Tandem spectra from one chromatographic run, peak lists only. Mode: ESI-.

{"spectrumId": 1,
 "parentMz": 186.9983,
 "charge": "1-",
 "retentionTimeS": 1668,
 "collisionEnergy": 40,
 "peaks": [[107.9919, 149], [112.1314, 143], [119.9997, 143], [125.8702, 143], [138.8171, 159], [139.8143, 127], [142.0596, 112], [145.9143, 194], [152.9840, 111], [168.8181, 238], [173.1369, 1000], [174.8336, 111], [183.2345, 131], [183.7902, 131]]}

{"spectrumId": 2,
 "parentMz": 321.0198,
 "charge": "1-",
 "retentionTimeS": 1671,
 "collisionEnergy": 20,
 "peaks": [[112.9576, 103], [118.8334, 47], [143.1183, 55], [144.9374, 59], [178.1869, 63], [214.9769, 216], [239.1551, 1000], [245.7199, 68], [252.0438, 102], [270.0447, 98], [283.2922, 67], [283.8718, 106], [286.2315, 47], [303.0349, 70]]}

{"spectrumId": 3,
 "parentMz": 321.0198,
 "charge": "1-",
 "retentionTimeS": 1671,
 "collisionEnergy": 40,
 "peaks": [[109.0203, 227], [111.1286, 75], [116.9937, 357], [142.9921, 1000], [143.0173, 107], [148.0132, 80], [148.1443, 109], [176.9963, 230], [198.0602, 84], [216.7569, 307], [217.0027, 117], [235.8638, 187], [250.9629, 182], [259.1696, 94]]}

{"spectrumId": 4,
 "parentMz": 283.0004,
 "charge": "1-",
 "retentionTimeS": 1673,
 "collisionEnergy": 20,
 "peaks": [[102.8623, 160], [126.8433, 87], [128.0403, 91], [139.1573, 267], [158.9387, 82], [176.9953, 1000], [177.0333, 111], [195.8452, 167], [195.8642, 490], [234.9968, 334], [239.1494, 559], [253.8962, 165], [263.0099, 896], [263.0405, 121]]}

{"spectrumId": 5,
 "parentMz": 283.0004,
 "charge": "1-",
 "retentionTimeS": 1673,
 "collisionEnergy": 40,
 "peaks": [[128.9976, 930], [135.1449, 64], [156.9910, 306], [166.9919, 926], [179.0187, 73], [181.9144, 53], [183.9642, 1000], [210.0378, 73], [240.2517, 102], [244.1094, 61], [248.2661, 142], [255.0720, 57], [264.2944, 81], [267.2749, 118]]}

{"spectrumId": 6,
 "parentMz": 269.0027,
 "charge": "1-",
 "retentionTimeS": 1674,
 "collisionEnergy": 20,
 "peaks": [[105.0316, 43], [116.9993, 1000], [138.1421, 55], [148.0217, 70], [156.1980, 47], [159.0087, 470], [180.9913, 377], [181.0207, 43], [195.0966, 43], [242.8399, 55], [246.7450, 50], [247.7350, 48], [248.9799, 365], [259.7164, 51]]}

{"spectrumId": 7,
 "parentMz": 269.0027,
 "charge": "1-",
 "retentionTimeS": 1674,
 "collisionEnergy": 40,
 "peaks": [[104.0292, 60], [116.9925, 462], [123.9933, 270], [128.9906, 772], [152.9984, 1000], [157.8339, 64], [167.9835, 61], [173.0819, 60], [178.9885, 469], [193.0430, 60], [205.1987, 117], [208.9659, 85], [210.9104, 130], [255.3105, 73]]}

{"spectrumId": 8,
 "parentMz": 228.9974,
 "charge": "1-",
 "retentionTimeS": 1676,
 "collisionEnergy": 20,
 "peaks": [[106.0173, 50], [114.9170, 66], [124.0204, 46], [129.1325, 54], [129.9199, 54], [137.9787, 97], [138.9815, 111], [155.8419, 46], [163.1432, 50], [184.9946, 1000], [188.8490, 47], [191.9909, 109], [204.0001, 54], [209.9723, 77]]}

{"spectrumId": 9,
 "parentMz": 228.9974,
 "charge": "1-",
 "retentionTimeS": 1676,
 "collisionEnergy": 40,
 "peaks": [[120.1026, 222], [126.0263, 127], [127.1685, 142], [149.9991, 116], [167.1222, 1000], [177.9504, 191], [179.0094, 102], [186.9427, 115], [203.2118, 102], [207.0930, 97], [207.1956, 178], [213.0414, 178], [219.7581, 137], [225.0657, 115]]}

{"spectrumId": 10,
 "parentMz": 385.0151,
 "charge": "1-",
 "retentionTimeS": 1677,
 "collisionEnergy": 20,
 "peaks": [[155.0123, 586], [166.9899, 513], [176.9976, 862], [177.0749, 104], [202.0877, 345], [210.9356, 100], [217.0427, 142], [233.8445, 114], [235.7944, 95], [257.2477, 104], [260.9921, 572], [279.0084, 295], [304.9798, 1000], [358.3102, 106]]}

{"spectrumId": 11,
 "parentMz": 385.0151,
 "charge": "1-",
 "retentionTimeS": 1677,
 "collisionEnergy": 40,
 "peaks": [[119.9883, 58], [141.9954, 858], [142.9882, 323], [160.8070, 53], [172.9868, 1000], [173.0242, 66], [176.9782, 365], [195.0822, 274], [200.9983, 664], [246.0797, 70], [267.7184, 49], [327.9729, 51], [354.2506, 117], [382.3819, 57]]}

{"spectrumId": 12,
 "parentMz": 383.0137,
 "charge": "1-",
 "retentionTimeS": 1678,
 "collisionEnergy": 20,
 "peaks": [[127.0032, 200], [132.9900, 228], [144.1057, 66], [151.8703, 163], [173.0223, 527], [176.9928, 400], [211.0095, 200], [231.0066, 269], [233.9863, 855], [238.9951, 1000], [265.1161, 356], [294.9845, 481], [305.9165, 72], [344.9283, 160]]}

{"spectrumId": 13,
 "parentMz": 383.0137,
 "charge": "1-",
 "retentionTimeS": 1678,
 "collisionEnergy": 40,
 "peaks": [[124.0746, 282], [161.0407, 327], [173.0361, 604], [182.9130, 1000], [213.8846, 511], [239.2279, 723], [248.3044, 435], [254.8999, 284], [256.7631, 370], [282.9659, 304], [303.1923, 283], [308.1619, 555], [308.2866, 313], [313.3002, 500]]}

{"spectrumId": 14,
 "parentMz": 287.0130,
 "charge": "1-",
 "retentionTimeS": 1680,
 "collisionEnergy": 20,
 "peaks": [[123.8540, 311], [129.8327, 130], [144.9793, 130], [149.9232, 1000], [156.0807, 142], [168.0781, 178], [169.0350, 225], [170.1216, 291], [184.9137, 142], [211.0383, 143], [212.0049, 133], [225.1022, 142], [260.9075, 262], [266.7855, 167]]}

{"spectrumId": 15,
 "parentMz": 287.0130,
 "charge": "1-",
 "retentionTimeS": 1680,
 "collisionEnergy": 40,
 "peaks": [[113.9900, 375], [120.9155, 304], [128.9966, 1000], [133.8204, 520], [174.8428, 234], [180.7870, 268], [186.0215, 258], [229.2430, 351], [231.9079, 236], [235.7406, 271], [237.2541, 307], [241.7576, 446], [246.0306, 258], [272.9833, 328]]}

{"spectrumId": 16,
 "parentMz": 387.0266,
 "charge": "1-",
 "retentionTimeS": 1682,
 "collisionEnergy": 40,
 "peaks": [[122.8808, 177], [166.9861, 1000], [175.1234, 168], [267.0672, 485], [274.2140, 200], [277.2164, 149], [278.8042, 226], [285.0445, 165], [285.0680, 166], [329.9528, 353], [341.6816, 141], [344.2249, 141], [358.8716, 200], [359.8799, 154]]}

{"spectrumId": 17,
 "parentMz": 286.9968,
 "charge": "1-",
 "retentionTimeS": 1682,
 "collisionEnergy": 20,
 "peaks": [[105.0281, 150], [127.0339, 740], [129.9199, 211], [137.9011, 183], [145.1175, 192], [150.9462, 572], [178.9950, 795], [197.0048, 182], [206.0861, 182], [226.9892, 171], [232.9044, 171], [238.9727, 954], [244.7615, 280], [266.9844, 1000]]}

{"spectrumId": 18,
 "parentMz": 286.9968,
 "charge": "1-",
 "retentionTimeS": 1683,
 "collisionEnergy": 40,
 "peaks": [[112.0063, 74], [117.1189, 87], [128.9908, 1000], [129.0298, 59], [151.9859, 108], [171.8902, 70], [176.9015, 87], [178.9956, 552], [183.8607, 81], [191.2406, 68], [200.9330, 82], [240.1978, 107], [241.8603, 73], [243.8188, 112]]}

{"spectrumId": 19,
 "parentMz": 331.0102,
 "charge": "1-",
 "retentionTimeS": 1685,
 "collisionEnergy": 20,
 "peaks": [[108.9078, 90], [113.1128, 111], [121.1067, 150], [159.8824, 78], [197.0114, 802], [201.2288, 85], [211.8910, 100], [216.1272, 80], [216.9886, 1000], [249.8573, 90], [254.2010, 180], [264.9112, 75], [269.2794, 76], [270.8735, 85]]}

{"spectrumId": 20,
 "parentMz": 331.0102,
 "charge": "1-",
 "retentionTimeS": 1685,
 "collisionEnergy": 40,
 "peaks": [[103.9455, 317], [128.9874, 1000], [145.9815, 123], [180.9856, 462], [182.8945, 552], [233.1569, 81], [246.1016, 56], [248.0754, 90], [254.8944, 84], [271.8414, 134], [290.7024, 237], [292.1853, 65], [308.9218, 56], [313.8666, 98]]}

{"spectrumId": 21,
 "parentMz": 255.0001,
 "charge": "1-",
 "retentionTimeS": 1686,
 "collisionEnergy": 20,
 "peaks": [[116.9954, 1000], [121.1029, 213], [123.0890, 94], [146.1706, 139], [146.9833, 840], [165.1164, 157], [172.0315, 112], [174.9485, 122], [178.0637, 277], [189.0975, 102], [194.1701, 181], [211.0316, 113], [213.1632, 223], [222.7974, 139]]}

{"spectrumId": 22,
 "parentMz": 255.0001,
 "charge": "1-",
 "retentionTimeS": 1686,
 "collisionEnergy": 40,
 "peaks": [[109.1224, 353], [109.9333, 245], [128.0113, 1000], [151.8660, 280], [154.8367, 233], [162.0121, 197], [171.8173, 224], [178.0664, 243], [211.8050, 261], [219.2669, 233], [224.7998, 224], [228.8946, 317], [240.7963, 243], [250.1046, 205]]}

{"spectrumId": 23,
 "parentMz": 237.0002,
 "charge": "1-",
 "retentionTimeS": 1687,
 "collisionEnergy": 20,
 "peaks": [[107.1012, 72], [114.1505, 67], [141.8359, 134], [146.9911, 69], [159.1185, 66], [165.1968, 66], [176.9919, 1000], [178.0988, 114], [179.8710, 93], [191.1252, 104], [199.0303, 78], [201.1992, 73], [218.2130, 103], [218.7783, 84]]}

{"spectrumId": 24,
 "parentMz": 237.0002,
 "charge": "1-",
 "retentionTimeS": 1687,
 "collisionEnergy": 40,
 "peaks": [[102.9822, 47], [109.0082, 1000], [127.1254, 45], [161.1422, 87], [167.1104, 38], [175.8603, 42], [185.1738, 42], [191.2119, 68], [198.2316, 64], [202.9785, 57], [220.9176, 133], [223.0730, 154], [227.7914, 50], [233.2229, 68]]}

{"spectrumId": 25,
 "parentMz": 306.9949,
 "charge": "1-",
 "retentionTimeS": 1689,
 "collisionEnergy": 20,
 "peaks": [[101.1121, 139], [132.9908, 970], [133.8486, 134], [143.9805, 962], [189.0355, 775], [196.1328, 188], [199.0084, 884], [207.0114, 843], [218.9859, 739], [262.3303, 134], [265.2270, 196], [266.9799, 1000], [281.3003, 129], [287.9336, 267]]}

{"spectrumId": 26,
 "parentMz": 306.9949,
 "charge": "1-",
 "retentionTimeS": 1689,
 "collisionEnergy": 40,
 "peaks": [[111.9474, 283], [133.0894, 82], [147.0056, 1000], [158.0764, 70], [174.8428, 82], [188.0103, 94], [195.8793, 66], [198.0652, 70], [205.0841, 70], [216.8181, 71], [216.9876, 398], [218.9842, 548], [226.9902, 106], [272.1108, 66]]}

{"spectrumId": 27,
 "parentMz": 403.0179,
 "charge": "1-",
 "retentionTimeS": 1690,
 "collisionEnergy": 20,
 "peaks": [[112.9842, 721], [152.8745, 147], [228.8841, 169], [238.9576, 525], [244.9847, 420], [245.0057, 117], [278.9809, 238], [298.7017, 181], [311.1194, 189], [338.9958, 1000], [367.7914, 115], [373.0314, 444], [384.8470, 110], [386.6822, 379]]}

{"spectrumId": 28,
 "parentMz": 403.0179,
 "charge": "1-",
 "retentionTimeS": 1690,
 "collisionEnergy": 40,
 "peaks": [[101.9799, 1000], [105.0103, 102], [112.9841, 772], [146.0655, 110], [169.9992, 200], [178.1824, 155], [191.0282, 417], [211.0777, 869], [218.9850, 568], [240.0739, 98], [248.9842, 106], [342.0031, 272], [343.7928, 98], [400.9305, 75]]}

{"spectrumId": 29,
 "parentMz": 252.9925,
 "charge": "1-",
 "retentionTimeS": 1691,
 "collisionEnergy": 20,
 "peaks": [[108.9851, 642], [111.1469, 80], [112.0288, 50], [116.9950, 1000], [138.8253, 80], [150.8307, 49], [152.8788, 66], [158.8817, 58], [163.8812, 69], [178.8885, 64], [208.8001, 48], [216.9924, 85], [237.9133, 64], [246.2870, 69]]}

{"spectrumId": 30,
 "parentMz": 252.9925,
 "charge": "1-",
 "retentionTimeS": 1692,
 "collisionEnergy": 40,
 "peaks": [[121.0838, 126], [131.9248, 216], [142.8365, 1000], [164.0727, 176], [169.7908, 157], [175.9202, 209], [188.9637, 141], [204.7787, 249], [219.9368, 140], [228.0315, 132], [240.2786, 157], [241.2709, 157], [247.8773, 227], [248.8252, 195]]}

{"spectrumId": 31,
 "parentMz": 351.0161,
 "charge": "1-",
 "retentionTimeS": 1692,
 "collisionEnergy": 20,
 "peaks": [[135.0098, 445], [158.9867, 645], [161.0288, 708], [162.9967, 279], [174.8198, 119], [191.9288, 88], [206.9832, 481], [207.0104, 111], [210.8185, 86], [246.9936, 1000], [247.0280, 133], [247.9982, 811], [310.9741, 318], [315.7198, 88]]}

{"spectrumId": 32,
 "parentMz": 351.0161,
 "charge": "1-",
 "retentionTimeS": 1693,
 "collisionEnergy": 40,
 "peaks": [[102.0529, 98], [108.9845, 314], [111.0787, 1000], [128.9866, 294], [162.0077, 101], [174.9948, 405], [177.0333, 85], [178.9899, 624], [193.1106, 85], [216.9894, 392], [233.0454, 116], [235.0111, 99], [236.0293, 212], [294.2202, 99]]}

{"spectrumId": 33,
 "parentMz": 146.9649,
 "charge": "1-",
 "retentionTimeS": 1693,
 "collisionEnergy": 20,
 "peaks": [[105.9207, 467], [116.0085, 711], [120.8696, 334], [131.8490, 667], [133.1616, 1000], [134.9852, 741], [135.9929, 943], [143.1432, 733], [144.0556, 333]]}

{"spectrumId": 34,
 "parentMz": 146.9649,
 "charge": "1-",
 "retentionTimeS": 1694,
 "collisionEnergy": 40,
 "peaks": [[102.1091, 667], [102.9611, 583], [118.9016, 835], [126.9647, 583], [128.1427, 1000], [139.8677, 583]]}

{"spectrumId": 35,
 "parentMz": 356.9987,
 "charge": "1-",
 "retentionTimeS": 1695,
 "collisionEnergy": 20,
 "peaks": [[103.0317, 140], [135.8661, 134], [152.8444, 163], [152.9749, 759], [159.1536, 321], [172.7939, 178], [174.1585, 303], [193.0095, 770], [204.9820, 1000], [225.2222, 147], [241.7642, 158], [295.1883, 882], [312.0399, 148], [320.8466, 124]]}

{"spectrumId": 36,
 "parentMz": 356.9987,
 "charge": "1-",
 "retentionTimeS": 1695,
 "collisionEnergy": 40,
 "peaks": [[100.0364, 55], [109.8755, 75], [116.9958, 1000], [123.0057, 453], [131.8250, 67], [188.0615, 65], [224.9945, 221], [231.1039, 82], [255.9167, 63], [264.8148, 88], [281.2303, 55], [284.2293, 52], [285.8161, 71], [311.0826, 62]]}

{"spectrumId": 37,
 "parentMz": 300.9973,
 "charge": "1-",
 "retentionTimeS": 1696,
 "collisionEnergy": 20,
 "peaks": [[107.9159, 75], [108.8425, 133], [112.1093, 74], [137.0216, 175], [188.1187, 74], [194.9814, 1000], [195.0092, 103], [215.9897, 69], [216.9719, 571], [228.1326, 69], [240.9945, 646], [260.9706, 328], [260.9972, 931], [280.9784, 288]]}

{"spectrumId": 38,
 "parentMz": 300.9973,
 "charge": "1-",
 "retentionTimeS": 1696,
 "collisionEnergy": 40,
 "peaks": [[100.0990, 49], [112.0320, 49], [136.9026, 62], [165.1623, 55], [185.2400, 67], [223.0362, 66], [231.9185, 136], [252.9714, 89], [260.1668, 67], [261.8795, 1000], [267.0703, 98], [277.7255, 57], [282.8008, 66], [287.1910, 49]]}

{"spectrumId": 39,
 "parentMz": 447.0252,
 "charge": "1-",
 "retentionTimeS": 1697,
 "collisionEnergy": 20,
 "peaks": [[111.0444, 930], [215.0163, 778], [228.9909, 1000], [234.9993, 616], [237.0508, 281], [261.0705, 125], [263.1531, 319], [266.9811, 348], [283.0000, 359], [289.9100, 275], [301.9526, 153], [313.3618, 149], [388.9912, 121], [442.3828, 102]]}

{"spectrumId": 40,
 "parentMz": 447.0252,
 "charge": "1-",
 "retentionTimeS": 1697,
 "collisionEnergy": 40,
 "peaks": [[116.9953, 550], [152.9954, 811], [158.9694, 111], [169.0082, 467], [182.9805, 189], [195.9948, 1000], [214.0104, 794], [217.0030, 490], [260.1381, 433], [260.9899, 396], [266.1677, 125], [275.0106, 883], [292.3107, 278], [292.8691, 106]]}

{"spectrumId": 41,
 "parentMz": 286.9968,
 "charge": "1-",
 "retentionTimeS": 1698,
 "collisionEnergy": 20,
 "peaks": [[140.9926, 435], [145.9985, 82], [151.9174, 71], [160.9836, 1000], [176.2108, 86], [177.0154, 474], [178.9880, 821], [183.0915, 458], [183.1238, 676], [202.9939, 508], [204.9397, 106], [206.9904, 325], [266.9856, 1000], [267.0233, 92]]}

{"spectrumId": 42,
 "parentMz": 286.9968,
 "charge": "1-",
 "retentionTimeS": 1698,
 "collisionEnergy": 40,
 "peaks": [[101.8985, 55], [115.0153, 1000], [122.8808, 59], [123.9739, 59], [160.9167, 50], [163.8011, 65], [165.1170, 139], [175.2018, 140], [177.0379, 50], [185.1691, 59], [199.7912, 45], [251.7734, 69], [261.2109, 94], [268.9011, 50]]}

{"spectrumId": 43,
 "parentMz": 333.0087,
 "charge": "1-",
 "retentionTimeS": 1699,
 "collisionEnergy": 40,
 "peaks": [[111.0059, 437], [118.8637, 298], [138.8663, 93], [145.1049, 140], [170.0128, 93], [188.9967, 370], [190.9863, 1000], [191.0155, 89], [197.0059, 179], [202.9939, 281], [232.1198, 147], [252.9839, 892], [299.9497, 318], [304.7804, 164]]}

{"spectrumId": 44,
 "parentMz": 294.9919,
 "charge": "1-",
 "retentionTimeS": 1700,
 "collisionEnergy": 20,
 "peaks": [[104.9604, 85], [180.8749, 80], [194.0491, 170], [199.9338, 71], [202.8101, 67], [204.0457, 76], [204.9297, 62], [221.1140, 67], [221.8691, 107], [221.9419, 67], [230.9885, 1000], [231.0457, 67], [256.9856, 120], [288.2939, 68]]}

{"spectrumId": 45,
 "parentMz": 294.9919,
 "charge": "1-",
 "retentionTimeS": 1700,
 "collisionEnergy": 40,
 "peaks": [[120.8620, 52], [129.1562, 168], [132.9896, 863], [154.9856, 1000], [179.9316, 51], [204.9843, 774], [213.9710, 46], [223.1140, 83], [236.9168, 46], [239.0515, 120], [248.8965, 185], [251.1385, 49], [254.8999, 53], [275.2051, 46]]}

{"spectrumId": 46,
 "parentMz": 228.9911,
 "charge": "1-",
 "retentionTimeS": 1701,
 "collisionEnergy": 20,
 "peaks": [[102.1197, 56], [118.9812, 67], [132.9877, 499], [139.9032, 78], [140.9965, 477], [159.0658, 107], [161.0007, 781], [161.1252, 123], [178.9883, 1000], [179.9176, 67], [181.0117, 533], [205.1239, 62], [216.8222, 72], [218.1000, 92]]}

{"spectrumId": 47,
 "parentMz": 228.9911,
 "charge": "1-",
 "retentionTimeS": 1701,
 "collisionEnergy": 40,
 "peaks": [[103.9193, 76], [106.0818, 176], [110.9710, 105], [119.8436, 86], [120.8353, 154], [140.9957, 1000], [148.8990, 80], [151.1940, 86], [160.1156, 115], [183.9977, 144], [185.2306, 115], [195.8938, 96], [207.0154, 78], [224.7790, 76]]}

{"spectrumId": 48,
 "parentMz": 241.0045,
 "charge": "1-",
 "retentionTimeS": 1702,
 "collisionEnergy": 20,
 "peaks": [[100.0086, 44], [114.1357, 70], [118.1257, 79], [129.0693, 53], [147.9389, 135], [170.0312, 46], [174.7933, 1000], [174.8198, 97], [176.0766, 50], [200.9923, 428], [221.0020, 457], [221.8591, 141], [224.8363, 40], [226.9683, 40]]}

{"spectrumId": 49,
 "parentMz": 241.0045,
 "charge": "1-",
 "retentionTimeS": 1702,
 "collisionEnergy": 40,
 "peaks": [[112.9169, 173], [120.0871, 102], [121.9807, 84], [140.8728, 117], [150.0164, 1000], [151.9002, 123], [178.8048, 85], [178.8559, 73], [184.8522, 56], [190.0309, 95], [209.0262, 50], [224.0030, 95], [234.0146, 78], [238.9977, 253]]}

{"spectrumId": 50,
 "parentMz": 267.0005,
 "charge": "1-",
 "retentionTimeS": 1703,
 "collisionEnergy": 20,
 "peaks": [[105.1136, 104], [132.9868, 1000], [139.0387, 612], [139.0548, 85], [140.9961, 562], [157.8492, 85], [158.8993, 78], [172.0406, 104], [178.0803, 72], [178.9916, 153], [240.2948, 85], [246.0252, 105], [247.2865, 72], [256.7975, 78]]}

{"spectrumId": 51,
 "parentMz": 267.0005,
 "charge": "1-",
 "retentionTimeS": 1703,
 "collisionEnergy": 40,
 "peaks": [[100.0121, 104], [108.9809, 93], [116.9948, 1000], [137.9256, 78], [170.8616, 78], [178.0942, 88], [198.7802, 79], [206.9808, 97], [209.0262, 79], [233.8976, 245], [243.7672, 122], [244.8160, 139], [251.8893, 113], [262.7246, 79]]}

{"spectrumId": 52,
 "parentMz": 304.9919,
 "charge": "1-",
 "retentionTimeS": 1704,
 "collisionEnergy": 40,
 "peaks": [[120.0112, 957], [125.1652, 390], [144.0014, 1000], [165.0628, 667], [173.0783, 488], [175.2246, 434], [191.9480, 480], [193.2459, 564], [204.8253, 434], [220.0090, 651], [224.0706, 477], [238.9010, 392], [286.8494, 868], [299.1558, 564]]}

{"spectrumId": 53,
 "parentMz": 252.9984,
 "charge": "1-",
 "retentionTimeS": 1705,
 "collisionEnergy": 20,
 "peaks": [[116.9937, 1000], [136.9474, 43], [199.9928, 32], [204.9890, 465], [215.1220, 69], [219.9832, 38], [222.7507, 30], [224.9771, 43], [227.2774, 37], [232.9754, 208]]}

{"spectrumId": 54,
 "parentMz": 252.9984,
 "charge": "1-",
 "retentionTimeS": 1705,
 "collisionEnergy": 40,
 "peaks": [[105.1041, 476], [124.0901, 669], [128.9903, 524], [132.9210, 619], [135.9799, 579], [138.8294, 476], [139.0507, 681], [160.7982, 428], [169.9765, 476], [170.9889, 381], [171.1707, 1000], [173.8237, 478], [218.9964, 381], [247.9021, 593]]}

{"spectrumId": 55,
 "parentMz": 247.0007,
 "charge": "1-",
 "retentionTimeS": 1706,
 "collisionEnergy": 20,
 "peaks": [[109.0094, 53], [110.9988, 641], [111.0406, 41], [112.9317, 47], [140.9953, 188], [154.9919, 205], [160.0936, 32], [163.0191, 406], [164.8217, 53], [178.9930, 1000], [179.1722, 38], [184.9421, 42], [229.0104, 41], [231.8339, 45]]}

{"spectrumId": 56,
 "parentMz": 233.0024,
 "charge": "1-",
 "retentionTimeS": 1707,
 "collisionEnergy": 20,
 "peaks": [[105.9279, 73], [111.1139, 80], [112.9465, 70], [117.8840, 230], [117.9670, 56], [128.9923, 997], [131.0955, 56], [132.8446, 347], [144.8788, 71], [144.9751, 75], [172.8411, 53], [172.9825, 1000], [192.8643, 67], [213.8795, 70]]}

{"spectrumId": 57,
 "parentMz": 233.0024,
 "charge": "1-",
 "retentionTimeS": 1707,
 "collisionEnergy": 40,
 "peaks": [[120.0340, 542], [133.8687, 1000], [135.9159, 460], [171.9768, 667], [174.9440, 667], [192.8216, 444], [204.2236, 500], [211.1023, 542], [212.9602, 502], [214.7550, 750], [215.9386, 500], [219.1230, 951], [229.9517, 657], [231.0035, 458]]}

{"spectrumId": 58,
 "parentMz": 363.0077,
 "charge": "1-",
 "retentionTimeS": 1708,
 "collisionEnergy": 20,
 "peaks": [[116.9920, 437], [174.9314, 519], [191.0104, 519], [194.1171, 174], [216.0084, 813], [216.9884, 247], [231.8822, 301], [234.9951, 268], [253.9875, 446], [254.7785, 274], [262.9949, 618], [281.0021, 1000], [322.9814, 358], [325.0107, 874]]}

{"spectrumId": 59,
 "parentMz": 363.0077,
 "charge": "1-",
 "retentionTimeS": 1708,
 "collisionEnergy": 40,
 "peaks": [[113.9472, 121], [142.0721, 166], [152.1574, 122], [164.9556, 121], [178.9816, 1000], [183.0508, 138], [196.8048, 142], [209.0363, 129], [226.1885, 190], [228.0486, 130], [228.0906, 129], [279.3328, 121], [298.8311, 129], [356.4059, 129]]}

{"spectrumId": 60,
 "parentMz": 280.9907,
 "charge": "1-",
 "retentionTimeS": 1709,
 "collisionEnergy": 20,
 "peaks": [[143.9722, 100], [159.8517, 73], [164.9975, 1000], [165.0457, 58], [166.9914, 436], [167.9519, 50], [170.8858, 374], [176.9870, 46], [177.9226, 80], [188.7965, 87], [205.9364, 73], [236.9757, 65], [240.9858, 272], [260.9637, 63]]}

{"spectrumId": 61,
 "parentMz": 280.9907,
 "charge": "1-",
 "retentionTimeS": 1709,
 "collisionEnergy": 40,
 "peaks": [[104.9965, 1000], [114.9976, 601], [116.9955, 988], [135.0701, 92], [144.8788, 65], [153.2014, 70], [187.0393, 76], [200.9067, 65], [206.1659, 66], [209.7658, 59], [216.2350, 65], [216.8336, 71], [228.9683, 86], [275.3435, 103]]}

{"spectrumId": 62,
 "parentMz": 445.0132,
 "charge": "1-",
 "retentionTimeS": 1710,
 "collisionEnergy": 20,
 "peaks": [[136.9877, 1000], [215.9652, 161], [237.7641, 115], [252.9946, 173], [264.9904, 975], [280.9849, 588], [300.9334, 220], [316.8716, 602], [321.0149, 100], [367.3028, 166], [394.9798, 75], [401.2157, 331], [420.4314, 73], [439.3819, 77]]}

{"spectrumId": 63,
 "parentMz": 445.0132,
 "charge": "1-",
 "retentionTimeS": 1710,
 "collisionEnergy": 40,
 "peaks": [[116.9945, 591], [179.0065, 527], [199.9338, 92], [207.0058, 752], [219.0047, 286], [222.9954, 397], [228.9927, 98], [235.0156, 150], [243.0027, 490], [279.1817, 135], [309.1235, 126], [324.1197, 116], [329.9982, 798], [373.7910, 1000]]}

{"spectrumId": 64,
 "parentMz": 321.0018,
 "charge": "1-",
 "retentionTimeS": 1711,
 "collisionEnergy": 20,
 "peaks": [[107.9954, 275], [114.9987, 695], [131.0092, 779], [134.9045, 109], [140.1187, 168], [169.0092, 551], [208.1926, 101], [223.2502, 130], [232.9854, 530], [247.8937, 96], [260.9976, 1000], [280.9861, 665], [313.1156, 282], [319.1550, 101]]}

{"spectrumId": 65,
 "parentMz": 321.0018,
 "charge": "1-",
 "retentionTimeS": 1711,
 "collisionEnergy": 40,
 "peaks": [[102.0459, 78], [120.9888, 1000], [141.1123, 120], [158.0983, 226], [162.8855, 104], [162.9657, 78], [172.9834, 793], [186.9142, 73], [218.0009, 313], [268.3104, 67], [276.3020, 73], [279.8734, 107], [300.7093, 95], [309.3435, 78]]}

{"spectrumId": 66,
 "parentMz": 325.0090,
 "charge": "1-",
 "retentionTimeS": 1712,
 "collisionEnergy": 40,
 "peaks": [[115.0922, 436], [129.0109, 1000], [179.9585, 215], [183.0094, 765], [220.0555, 214], [224.7685, 138], [240.0685, 138], [244.2340, 155], [260.2621, 244], [261.9025, 223], [274.0758, 173], [296.0071, 160], [313.6631, 138], [321.7460, 440]]}

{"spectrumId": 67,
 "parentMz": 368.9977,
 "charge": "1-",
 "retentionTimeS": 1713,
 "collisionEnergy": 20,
 "peaks": [[140.0161, 273], [182.1396, 74], [192.9271, 86], [212.1593, 91], [212.9968, 373], [216.9911, 80], [240.2784, 1000], [243.0027, 568], [314.7912, 79], [323.2242, 373], [323.2987, 247], [323.8005, 83], [329.3846, 99], [352.3944, 228]]}

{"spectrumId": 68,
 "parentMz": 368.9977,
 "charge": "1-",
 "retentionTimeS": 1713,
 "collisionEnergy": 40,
 "peaks": [[103.0634, 77], [137.9950, 56], [162.9971, 978], [171.0030, 925], [178.9947, 488], [203.1172, 56], [223.0368, 648], [240.9909, 433], [243.0567, 51], [244.9851, 1000], [308.9890, 69], [328.9935, 53], [344.7540, 69], [352.2046, 65]]}

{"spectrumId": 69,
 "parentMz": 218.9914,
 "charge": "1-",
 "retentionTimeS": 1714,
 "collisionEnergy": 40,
 "peaks": [[112.9385, 251], [116.1352, 262], [133.1536, 285], [136.0700, 214], [137.1224, 309], [146.0571, 428], [159.8078, 1000], [186.1762, 191], [192.0202, 478], [205.2285, 240], [207.7765, 193], [209.1921, 500], [212.1441, 168], [214.1288, 286]]}

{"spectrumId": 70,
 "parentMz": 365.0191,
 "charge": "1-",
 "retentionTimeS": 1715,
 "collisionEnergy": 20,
 "peaks": [[151.8805, 138], [173.0233, 582], [189.0003, 522], [205.1598, 391], [224.9942, 454], [257.9856, 302], [265.0057, 1000], [275.9798, 301], [284.9801, 378], [285.0104, 297], [294.2213, 75], [298.3686, 59], [346.9738, 910], [347.0397, 60]]}

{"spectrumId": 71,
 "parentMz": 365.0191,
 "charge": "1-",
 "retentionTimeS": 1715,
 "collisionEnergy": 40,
 "peaks": [[106.9178, 157], [108.9905, 723], [176.1647, 116], [198.8390, 116], [201.8211, 224], [202.0829, 103], [228.9845, 1000], [233.1034, 143], [250.2751, 65], [250.9741, 77], [263.1418, 81], [292.8810, 70], [293.2858, 52], [305.0779, 51]]}

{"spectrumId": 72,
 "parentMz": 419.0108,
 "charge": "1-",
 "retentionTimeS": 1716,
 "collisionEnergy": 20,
 "peaks": [[202.9883, 212], [228.9637, 600], [228.9892, 358], [234.9991, 682], [255.0067, 1000], [266.9815, 579], [274.9860, 464], [292.9952, 424], [320.9905, 354], [334.9803, 212], [351.1789, 389], [358.9943, 309], [401.2421, 746], [408.9915, 291]]}

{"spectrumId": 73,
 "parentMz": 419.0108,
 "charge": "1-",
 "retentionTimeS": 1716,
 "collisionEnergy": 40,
 "peaks": [[176.1674, 147], [190.9955, 112], [192.8549, 74], [192.9910, 294], [194.9907, 549], [205.9870, 445], [214.9902, 429], [229.0095, 668], [234.9946, 532], [283.1473, 1000], [315.2013, 391], [318.8135, 77], [383.7769, 109], [409.3487, 143]]}

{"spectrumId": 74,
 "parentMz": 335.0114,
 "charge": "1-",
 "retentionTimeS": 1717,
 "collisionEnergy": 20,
 "peaks": [[103.0007, 323], [116.9952, 371], [120.8983, 1000], [209.0262, 100], [211.0000, 883], [218.9870, 151], [221.1399, 221], [233.0318, 69], [242.1361, 121], [270.1473, 128], [274.9874, 175], [282.2838, 219], [294.9856, 702], [300.8601, 202]]}

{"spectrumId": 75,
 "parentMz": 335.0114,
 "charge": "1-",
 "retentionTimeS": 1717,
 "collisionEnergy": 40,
 "peaks": [[115.0027, 120], [116.9959, 1000], [120.1570, 220], [129.9997, 343], [136.8579, 76], [145.0882, 66], [154.0373, 85], [154.0632, 76], [240.1493, 66], [248.9184, 114], [255.1609, 62], [273.8801, 81], [291.1759, 76], [332.1985, 81]]}

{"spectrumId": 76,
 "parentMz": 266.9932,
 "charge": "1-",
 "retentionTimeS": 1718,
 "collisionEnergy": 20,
 "peaks": [[112.0320, 98], [119.9883, 74], [140.1146, 80], [142.9908, 1000], [143.0268, 92], [151.8660, 169], [173.8815, 286], [174.0392, 192], [188.2160, 319], [189.2027, 92], [195.2180, 123], [211.1328, 74], [230.9140, 89], [255.9439, 75]]}

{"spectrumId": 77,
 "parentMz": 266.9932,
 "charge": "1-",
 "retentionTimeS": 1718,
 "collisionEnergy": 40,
 "peaks": [[115.9367, 254], [129.1009, 250], [134.1142, 395], [150.9844, 208], [175.1740, 227], [184.8097, 272], [188.1521, 1000], [199.9534, 321], [202.1472, 250], [204.9397, 273], [227.2617, 386], [229.9110, 254], [233.9881, 432], [251.1449, 301]]}

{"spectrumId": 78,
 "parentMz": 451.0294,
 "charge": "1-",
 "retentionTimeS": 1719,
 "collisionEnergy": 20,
 "peaks": [[128.9987, 434], [230.9995, 548], [240.9852, 231], [260.9886, 788], [278.9879, 835], [293.0131, 272], [309.9844, 390], [327.9878, 851], [361.9443, 558], [366.9987, 408], [371.2336, 1000], [387.9290, 182], [391.0040, 312], [448.9437, 158]]}

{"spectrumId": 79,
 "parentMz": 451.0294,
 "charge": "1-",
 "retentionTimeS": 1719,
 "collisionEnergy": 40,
 "peaks": [[171.0043, 1000], [203.2361, 79], [226.9894, 641], [228.9841, 167], [246.9960, 427], [259.7632, 88], [278.9856, 909], [322.9970, 410], [330.8815, 105], [334.2008, 93], [350.6794, 74], [367.0053, 105], [409.4690, 120], [434.4330, 88]]}

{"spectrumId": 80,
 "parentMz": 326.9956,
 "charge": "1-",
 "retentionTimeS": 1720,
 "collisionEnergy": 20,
 "peaks": [[137.0010, 951], [149.9909, 82], [153.1884, 113], [163.1033, 96], [181.0064, 434], [184.2147, 82], [210.9956, 557], [230.9004, 126], [243.0293, 438], [256.9812, 470], [257.0359, 78], [266.9698, 1000], [306.1417, 177], [307.0125, 486]]}

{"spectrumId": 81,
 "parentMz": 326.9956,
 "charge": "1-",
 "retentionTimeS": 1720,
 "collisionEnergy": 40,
 "peaks": [[146.9956, 71], [147.9160, 62], [166.0113, 1000], [166.0694, 58], [172.9945, 213], [182.1677, 49], [199.0921, 41], [224.2529, 205], [227.9904, 288], [271.9159, 58], [292.2918, 51], [303.9616, 49], [313.9528, 40], [322.0934, 54]]}

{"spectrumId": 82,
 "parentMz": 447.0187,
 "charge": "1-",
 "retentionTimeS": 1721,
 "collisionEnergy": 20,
 "peaks": [[106.9940, 723], [165.1701, 268], [204.9872, 550], [237.9839, 323], [262.9906, 627], [266.9974, 561], [278.9787, 424], [280.9976, 492], [288.9866, 1000], [318.9993, 658], [322.9657, 786], [323.0052, 592], [346.9861, 530], [366.9762, 750]]}

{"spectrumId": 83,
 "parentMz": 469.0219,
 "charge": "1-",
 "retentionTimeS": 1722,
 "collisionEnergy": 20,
 "peaks": [[162.9772, 372], [227.1225, 394], [228.9913, 905], [264.9939, 896], [284.9918, 1000], [305.0028, 983], [311.9977, 963], [324.9772, 239], [325.0044, 646], [383.7292, 236], [388.9996, 574], [411.0006, 776], [424.1029, 228], [448.9954, 192]]}

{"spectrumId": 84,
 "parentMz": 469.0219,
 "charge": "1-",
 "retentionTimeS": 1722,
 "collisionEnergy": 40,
 "peaks": [[135.1794, 265], [168.0389, 274], [170.9868, 1000], [199.0011, 529], [225.0210, 327], [231.9902, 591], [246.7838, 83], [278.9858, 375], [285.1561, 133], [287.0151, 485], [304.9939, 413], [337.1723, 126], [371.9240, 99], [436.8494, 122]]}

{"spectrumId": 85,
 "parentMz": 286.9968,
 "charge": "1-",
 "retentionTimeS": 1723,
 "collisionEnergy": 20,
 "peaks": [[126.1707, 48], [140.9966, 245], [151.9259, 82], [154.9929, 706], [175.0181, 274], [181.1240, 733], [193.0044, 188], [206.1210, 68], [206.9788, 363], [209.8216, 129], [226.9913, 514], [246.9926, 252], [266.9830, 1000], [281.9155, 129]]}

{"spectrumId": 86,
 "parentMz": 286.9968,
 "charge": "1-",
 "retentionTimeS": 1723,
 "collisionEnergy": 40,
 "peaks": [[120.9866, 1000], [123.9585, 108], [146.0950, 108], [157.8579, 109], [163.0811, 145], [164.1751, 190], [182.0551, 118], [185.8842, 118], [225.0501, 199], [256.1387, 145], [256.9523, 117], [260.9300, 163], [264.1183, 443], [266.9738, 100]]}

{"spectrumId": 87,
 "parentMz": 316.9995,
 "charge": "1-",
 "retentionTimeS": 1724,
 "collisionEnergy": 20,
 "peaks": [[99.9987, 553], [113.0616, 350], [128.9942, 270], [144.1892, 60], [199.0015, 672], [228.9888, 1000], [234.2385, 80], [256.9818, 447], [265.7189, 479], [269.7703, 74], [271.0910, 135], [275.1053, 73], [279.3153, 59], [296.9891, 406]]}

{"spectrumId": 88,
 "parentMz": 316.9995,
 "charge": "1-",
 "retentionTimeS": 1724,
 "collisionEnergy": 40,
 "peaks": [[113.8907, 72], [131.0399, 139], [158.1326, 63], [177.8947, 72], [178.7815, 49], [181.8057, 67], [190.9910, 1000], [204.0978, 49], [207.8166, 81], [228.9891, 934], [232.2708, 51], [237.2916, 90], [302.7989, 72], [303.0349, 49]]}

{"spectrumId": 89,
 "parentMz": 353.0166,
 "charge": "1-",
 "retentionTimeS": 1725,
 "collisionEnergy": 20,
 "peaks": [[111.0077, 167], [116.9948, 611], [142.9897, 436], [178.9928, 392], [181.0027, 282], [202.9141, 76], [216.9863, 1000], [228.9940, 435], [230.8344, 73], [233.1046, 74], [267.0772, 171], [300.9595, 65], [303.9919, 61], [334.0260, 70]]}

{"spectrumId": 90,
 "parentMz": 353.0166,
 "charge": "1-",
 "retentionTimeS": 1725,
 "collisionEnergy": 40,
 "peaks": [[115.8506, 173], [121.0188, 249], [131.8849, 106], [178.9968, 1000], [179.0140, 286], [181.1415, 115], [204.9348, 173], [222.2476, 194], [231.2524, 122], [238.7828, 183], [314.0268, 106], [329.1891, 279], [331.8424, 117], [349.0017, 144]]}

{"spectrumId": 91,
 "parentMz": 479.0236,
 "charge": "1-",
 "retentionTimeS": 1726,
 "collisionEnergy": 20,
 "peaks": [[112.9840, 1000], [124.0223, 362], [202.9942, 910], [236.2906, 195], [240.9857, 604], [256.2394, 170], [274.1449, 199], [276.7703, 138], [315.0084, 515], [315.3713, 151], [336.9919, 216], [369.6628, 414], [429.9013, 105], [460.3294, 106]]}

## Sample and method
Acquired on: Agilent 6560 Ion Mobility
Method: negative mode, DDA, reversed phase lipidomics
Run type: pooled QC
Sample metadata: material: Kidney; chromatography: Reversed phase; Thermo Hypersil GOLD aQ (100 x 2.1mm,1.9um)
Study: Hypertonic stress promotes intracellular lipid accumulation via glutamine anaplerosis
